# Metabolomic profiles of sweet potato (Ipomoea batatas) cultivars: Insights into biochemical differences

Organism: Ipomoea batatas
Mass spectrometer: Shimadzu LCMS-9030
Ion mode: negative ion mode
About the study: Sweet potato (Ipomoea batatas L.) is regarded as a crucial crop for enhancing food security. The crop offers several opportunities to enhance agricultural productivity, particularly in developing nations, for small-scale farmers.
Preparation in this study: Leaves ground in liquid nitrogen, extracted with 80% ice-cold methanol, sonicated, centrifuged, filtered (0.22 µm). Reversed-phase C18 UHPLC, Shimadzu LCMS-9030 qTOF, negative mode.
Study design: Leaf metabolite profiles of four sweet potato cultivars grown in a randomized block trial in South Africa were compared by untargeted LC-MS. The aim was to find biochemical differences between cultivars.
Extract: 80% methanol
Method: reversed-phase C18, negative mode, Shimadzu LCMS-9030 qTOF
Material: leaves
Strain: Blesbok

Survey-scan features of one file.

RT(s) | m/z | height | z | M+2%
226 | 833.199 | 1.6e3 | 1 | -
226 | 883.232 | 1.0e3 | - | -
226 | 881.181 | 9.6e2 | - | -
226 | 857.217 | 2.2e3 | - | -
226 | 985.213 | 1.8e3 | 1 | -
226 | 357.120 | 9.8e2 | - | -
226 | 609.147 | 9.3e2 | - | -
226 | 873.191 | 3.2e3 | 1 | -
226 | 941.245 | 1.4e3 | 1 | -
226 | 853.221 | 9.2e2 | - | -
227 | 516.235 | 3.6e3 | - | -
227 | 955.238 | 2.5e3 | 1 | -
227 | 517.091 | 2.3e3 | 2 | -
227 | 825.236 | 9.6e2 | - | -
227 | 515.885 | 3.4e3 | - | -
227 | 517.234 | 2.7e3 | - | -
227 | 516.805 | 2.7e3 | - | -
227 | 742.212 | 2.2e3 | 1 | -
227 | 517.622 | 2.0e3 | - | -
227 | 518.575 | 9.3e2 | - | -
227 | 516.503 | 2.8e3 | - | -
227 | 516.343 | 2.5e3 | 1 | -
227 | 517.055 | 1.9e3 | 2 | -
227 | 517.019 | 1.9e3 | 2 | -
227 | 516.211 | 1.8e3 | - | -
227 | 353.198 | 1.5e3 | - | -
228 | 516.587 | 3.4e3 | 1 | -
228 | 515.515 | 3.3e3 | - | -
228 | 257.057 | 3.2e3 | 2 | -
228 | 515.861 | 3.1e3 | 2 | -
228 | 516.745 | 3.1e3 | - | -
228 | 515.534 | 2.4e3 | - | -
228 | 517.759 | 1.7e3 | 1 | -
228 | 517.702 | 1.7e3 | 1 | 28
228 | 517.644 | 1.5e3 | - | -
228 | 517.809 | 1.2e3 | 1 | -
228 | 516.314 | 2.9e3 | - | -
228 | 516.840 | 2.5e3 | - | -
228 | 335.078 | 1.5e3 | - | -
228 | 516.423 | 1.5e3 | - | -
228 | 518.248 | 1.2e3 | - | -
228 | 515.995 | 3.4e3 | - | -
228 | 515.783 | 3.0e3 | - | -
228 | 516.556 | 2.7e3 | - | -
228 | 517.268 | 2.1e3 | - | -
228 | 516.956 | 1.7e3 | - | -
228 | 518.215 | 1.2e3 | 3 | -
228 | 191.013 | 1.1e3 | - | -
228 | 516.396 | 2.8e3 | 2 | -
228 | 981.274 | 1.2e3 | 1 | -
228 | 517.483 | 1.1e3 | 1 | -
228 | 516.078 | 2.7e3 | - | -
228 | 512.783 | 1.3e3 | - | -
228 | 512.989 | 1.1e3 | - | -
228 | 903.247 | 9.6e2 | - | -
229 | 518.610 | 1.2e3 | - | -
229 | 135.045 | 2.2e3 | - | -
229 | 512.935 | 1.1e3 | - | -
229 | 518.647 | 1.1e3 | - | -
229 | 179.035 | 1.8e3 | - | -
229 | 517.837 | 1.1e3 | - | -
230 | 512.899 | 1.0e3 | - | -
230 | 599.145 | 1.9e3 | - | -
230 | 191.017 | 1.2e3 | - | -
230 | 928.265 | 1.1e3 | - | -
230 | 516.529 | 2.4e3 | - | -
230 | 516.445 | 1.8e3 | - | -
230 | 512.608 | 1.2e3 | - | -
230 | 643.034 | 9.2e2 | - | -
230 | 517.205 | 1.7e3 | - | -
230 | 899.025 | 9.2e2 | - | -
230 | 901.127 | 1.5e3 | - | -
231 | 820.219 | 2.3e3 | - | -
231 | 747.219 | 1.7e3 | 1 | -
231 | 519.233 | 1.4e3 | - | -
231 | 898.254 | 1.1e3 | - | -
231 | 898.386 | 1.2e3 | - | -
231 | 512.787 | 1.1e3 | - | -
231 | 969.223 | 9.5e2 | - | -
231 | 411.134 | 2.7e3 | 1 | -
231 | 289.075 | 2.4e3 | - | -
231 | 898.322 | 1.4e3 | - | -
231 | 899.264 | 1.4e3 | - | -
231 | 615.097 | 1.2e3 | - | -
231 | 513.198 | 1.0e3 | - | -
231 | 597.102 | 3.4e3 | - | -
231 | 513.204 | 1.5e3 | - | -
231 | 515.370 | 1.4e3 | - | -
231 | 701.139 | 1.1e3 | - | -
232 | 585.166 | 3.7e3 | 1 | -
232 | 898.301 | 2.5e3 | - | -
232 | 919.103 | 1.8e3 | 1 | -
232 | 499.146 | 1.6e3 | - | -
232 | 353.183 | 1.4e3 | - | -
232 | 395.150 | 9.1e2 | - | -
232 | 516.718 | 2.8e3 | - | -
232 | 927.263 | 2.1e3 | - | -
232 | 723.161 | 1.8e3 | - | -
232 | 492.124 | 1.4e3 | - | -
232 | 453.098 | 2.5e3 | 1 | -
232 | 999.210 | 1.9e3 | - | -
232 | 985.289 | 1.9e3 | - | -
232 | 967.293 | 1.8e3 | - | -
232 | 353.196 | 1.8e3 | - | -
232 | 516.930 | 1.5e3 | - | -
232 | 543.046 | 1.4e3 | - | -
232 | 463.195 | 1.3e3 | - | -
232 | 917.111 | 1.1e3 | - | -
232 | 512.105 | 1.0e3 | - | -
232 | 565.251 | 9.9e2 | - | -
232 | 614.097 | 3.6e3 | - | -
232 | 433.209 | 3.5e3 | 1 | -
232 | 415.129 | 2.2e3 | - | -
232 | 516.874 | 2.0e3 | - | -
232 | 898.274 | 1.4e3 | 1 | -
232 | 518.026 | 1.1e3 | 3 | -
232 | 518.074 | 9.4e2 | - | -
232 | 609.147 | 3.3e3 | 1 | -
232 | 516.016 | 3.2e3 | - | -
232 | 897.303 | 2.1e3 | - | -
232 | 517.784 | 1.9e3 | - | -
232 | 519.195 | 1.7e3 | - | -
232 | 511.088 | 1.2e3 | - | -
232 | 931.259 | 1.1e3 | - | -
233 | 515.052 | 2.4e3 | - | -
233 | 517.297 | 1.5e3 | - | -
233 | 769.202 | 1.1e3 | - | -
233 | 455.157 | 1.1e3 | - | -
233 | 982.225 | 8.9e2 | - | -
233 | 723.157 | 1.8e3 | - | -
233 | 519.251 | 1.2e3 | - | -
233 | 516.692 | 3.1e3 | - | -
233 | 519.128 | 2.2e3 | - | -
233 | 516.986 | 1.6e3 | - | -
233 | 927.186 | 3.2e3 | 1 | 18
233 | 989.239 | 2.5e3 | 1 | -
233 | 553.086 | 1.3e3 | - | -
233 | 469.137 | 1.3e3 | - | -
233 | 725.174 | 1.2e3 | - | -
233 | 969.273 | 1.0e3 | - | -
233 | 517.857 | 9.8e2 | - | -
234 | 516.637 | 3.5e3 | - | -
234 | 513.163 | 2.4e3 | - | -
234 | 899.229 | 2.1e3 | 1 | -
234 | 820.190 | 1.3e3 | - | -
234 | 516.210 | 2.0e3 | - | -
234 | 551.097 | 2.0e3 | - | -
234 | 517.732 | 2.0e3 | - | -
234 | 635.143 | 1.9e3 | - | -
234 | 469.172 | 1.5e3 | - | -
234 | 354.019 | 1.4e3 | - | -
234 | 474.113 | 1.4e3 | - | -
234 | 173.045 | 1.2e3 | - | -
234 | 513.053 | 9.5e2 | - | -
234 | 549.089 | 3.2e3 | - | -
234 | 601.121 | 2.2e3 | - | -
234 | 514.961 | 1.4e3 | - | -
234 | 851.163 | 9.3e2 | - | -
235 | 512.105 | 1.2e3 | - | -
235 | 511.089 | 1.5e3 | - | -
235 | 598.106 | 1.1e3 | - | -
235 | 820.224 | 2.0e3 | - | -
235 | 953.220 | 1.8e3 | 1 | 51
235 | 515.367 | 1.4e3 | - | -
235 | 993.233 | 1.4e3 | 1 | -
235 | 870.207 | 1.1e3 | - | -
235 | 687.116 | 1.1e3 | - | -
235 | 833.203 | 9.6e2 | - | -
235 | 515.316 | 1.4e3 | - | -
235 | 515.437 | 1.1e3 | - | -
235 | 924.218 | 1.0e3 | - | -
236 | 339.109 | 2.1e3 | - | -
236 | 863.170 | 1.8e3 | 1 | -
236 | 945.275 | 1.8e3 | - | -
236 | 539.094 | 1.8e3 | - | -
236 | 431.193 | 1.3e3 | - | -
236 | 595.132 | 1.2e3 | - | -
236 | 347.078 | 1.1e3 | - | -
236 | 709.274 | 1.0e3 | - | -
236 | 903.108 | 9.9e2 | - | -
236 | 401.147 | 9.0e2 | - | -
236 | 515.684 | 2.6e3 | - | -
236 | 541.193 | 2.3e3 | - | -
236 | 627.111 | 1.4e3 | 1 | -
236 | 515.004 | 1.6e3 | - | -
236 | 857.197 | 1.4e3 | - | -
236 | 357.156 | 1.3e3 | - | -
236 | 611.118 | 1.2e3 | - | -
236 | 345.156 | 9.1e2 | - | -
236 | 304.980 | 2.6e3 | - | -
236 | 797.195 | 1.2e3 | - | -
236 | 372.139 | 1.2e3 | - | -
236 | 550.093 | 1.1e3 | - | -
237 | 437.093 | 2.1e3 | - | -
237 | 515.910 | 1.9e3 | - | -
237 | 649.159 | 1.7e3 | - | -
237 | 529.100 | 1.6e3 | 1 | -
237 | 829.095 | 1.4e3 | 1 | -
237 | 885.248 | 1.2e3 | - | -
237 | 509.219 | 1.2e3 | - | -
